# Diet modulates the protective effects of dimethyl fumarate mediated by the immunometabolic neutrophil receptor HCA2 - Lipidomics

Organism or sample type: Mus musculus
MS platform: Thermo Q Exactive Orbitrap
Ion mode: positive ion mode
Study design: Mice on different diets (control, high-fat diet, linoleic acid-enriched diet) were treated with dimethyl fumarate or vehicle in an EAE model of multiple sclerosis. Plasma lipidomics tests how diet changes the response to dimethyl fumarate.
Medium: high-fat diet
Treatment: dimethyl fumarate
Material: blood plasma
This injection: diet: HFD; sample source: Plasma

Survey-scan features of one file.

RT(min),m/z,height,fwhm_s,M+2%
11.64,1668.193,2.2e6,20,-
11.64,846.634,2.1e6,17,-
11.64,1712.185,2.0e6,20,57
11.64,1655.214,1.9e6,17,-
11.64,1442.872,1.7e6,17,-
11.64,1649.679,1.4e6,21,-
11.64,1285.893,1.3e6,20,-
11.64,1722.203,1.3e6,20,-
11.64,1644.690,1.2e6,20,-
11.64,766.573,1.2e6,26,-
11.64,1256.909,1.1e6,20,-
11.64,940.601,1.0e6,23,-
11.64,995.577,8.1e5,29,-
11.64,1244.910,7.7e5,20,-
11.64,1678.684,6.8e5,20,-
11.70,1580.163,7.3e6,14,-
11.70,1264.401,6.6e6,17,-
11.70,1610.214,4.8e6,23,-
11.70,1276.404,4.5e6,14,-
11.70,1659.231,4.0e6,17,38
11.70,2088.512,4.0e6,10,-
11.70,874.571,3.8e6,26,-
11.70,837.684,3.3e6,23,-
11.70,2090.018,3.1e6,10,-
11.70,2100.512,3.0e6,10,-
11.70,982.687,2.9e6,14,-
11.70,1682.209,2.7e6,17,-
11.70,1762.193,2.5e6,20,59
11.70,2076.012,2.2e6,10,-
11.70,1557.165,2.1e6,11,-
11.70,859.099,2.1e6,17,-
11.70,1704.702,2.0e6,17,-
11.70,2076.512,2.0e6,10,-
11.70,1310.897,2.0e6,17,-
11.70,1657.705,1.6e6,17,-
11.70,1239.392,1.5e6,23,-
11.70,1680.216,1.4e6,20,-
11.70,1716.708,1.4e6,14,-
11.70,1298.400,1.4e6,17,-
11.70,2483.810,1.4e6,17,-
